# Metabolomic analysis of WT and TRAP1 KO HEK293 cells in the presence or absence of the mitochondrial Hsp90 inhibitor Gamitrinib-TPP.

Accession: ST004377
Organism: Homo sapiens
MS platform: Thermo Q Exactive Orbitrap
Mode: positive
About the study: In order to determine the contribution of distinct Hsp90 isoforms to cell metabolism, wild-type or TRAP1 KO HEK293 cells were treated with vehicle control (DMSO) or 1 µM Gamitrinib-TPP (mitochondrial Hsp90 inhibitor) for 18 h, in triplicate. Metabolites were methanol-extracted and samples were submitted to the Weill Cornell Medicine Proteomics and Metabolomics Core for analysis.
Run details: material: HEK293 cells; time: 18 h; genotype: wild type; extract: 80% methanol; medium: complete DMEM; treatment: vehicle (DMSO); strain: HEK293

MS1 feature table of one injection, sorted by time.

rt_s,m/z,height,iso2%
987,146.165,1.7e5,-
987,367.031,3.5e4,-
988,267.071,5.2e4,-
988,359.164,4.7e4,-
988,229.103,4.2e4,-
988,425.015,3.6e4,-
988,358.200,3.4e4,-
988,481.016,3.2e4,-
988,99.092,3.2e4,-
988,147.122,2.4e4,-
988,337.182,1.9e4,-
990,148.110,1.4e5,-
990,289.053,1.3e5,-
990,147.107,1.1e5,-
990,147.118,9.6e4,-
990,311.035,9.2e4,-
990,387.030,5.4e4,-
990,327.080,4.5e4,-
990,327.008,4.2e4,-
990,147.105,3.8e4,-
990,130.081,3.2e4,-
990,207.051,2.9e4,-
990,130.090,2.4e4,-
990,147.103,2.4e4,-
990,389.013,2.2e4,-
990,483.005,2.0e4,-
991,231.069,4.4e4,-
991,446.997,2.9e4,-
991,251.085,2.3e4,-
992,102.091,1.0e5,-
994,273.080,4.4e4,-
994,152.082,2.7e4,-
994,409.012,2.7e4,-
994,365.036,2.1e4,-
1002,109.076,2.4e4,-
1003,127.112,1.9e4,-
1006,125.107,2.9e4,-
1007,154.123,2.1e4,-
1009,180.102,2.9e4,-
1009,175.139,2.3e4,-
1011,175.129,8.1e4,-
1011,203.183,2.0e4,-
1012,175.125,1.9e5,-
1012,96.044,7.2e4,-
1012,175.134,3.0e4,-
1012,157.108,2.5e4,-
1012,164.107,2.2e4,-
1013,392.287,3.0e4,-
1013,124.938,1.9e4,-
1013,202.144,1.8e4,-
1015,175.127,2.3e5,-
1015,158.092,2.2e5,-
1015,373.322,3.0e4,-
1017,127.098,1.0e5,-
1017,295.078,9.2e4,-
1017,475.053,4.5e4,-
1017,173.104,3.7e4,-
1017,146.092,2.2e4,-
1018,158.092,2.5e5,-
1018,70.065,5.8e4,-
1018,135.102,5.3e4,-
1018,116.118,3.0e4,-
1018,339.041,2.6e4,-
1018,373.055,2.4e4,-
1018,128.082,2.0e4,-
1020,317.060,7.8e4,-
1020,355.086,3.5e4,-
1020,179.090,2.9e4,-
1020,279.092,1.9e4,-
1021,219.083,1.7e5,-
1021,175.104,3.6e4,-
1021,235.057,2.1e4,-
1021,198.209,2.0e4,-
1021,175.093,1.8e4,-
1022,112.087,4.3e4,-
1022,188.128,3.0e4,-
1022,213.075,3.0e4,-
1022,253.096,2.6e4,-
1022,129.113,2.3e4,-
1022,184.046,2.0e4,-
1024,164.930,2.7e5,-
1024,259.075,2.4e4,-
1024,366.881,1.9e4,-
1026,130.123,2.6e4,-
1029,180.904,5.9e4,-
1030,127.087,4.5e4,-
1031,136.089,2.9e4,-
1031,243.983,2.4e4,-
1039,90.091,8.0e4,-
1039,141.091,2.4e4,-
1042,168.123,3.3e4,-
1042,124.076,2.8e4,-
1046,189.135,2.5e5,-
1046,665.128,6.2e4,-
1046,541.996,2.4e4,-
1046,212.055,2.1e4,-
1046,258.061,1.9e4,-
1046,403.997,1.9e4,-
1047,360.033,1.6e5,7
1047,304.066,1.1e5,-
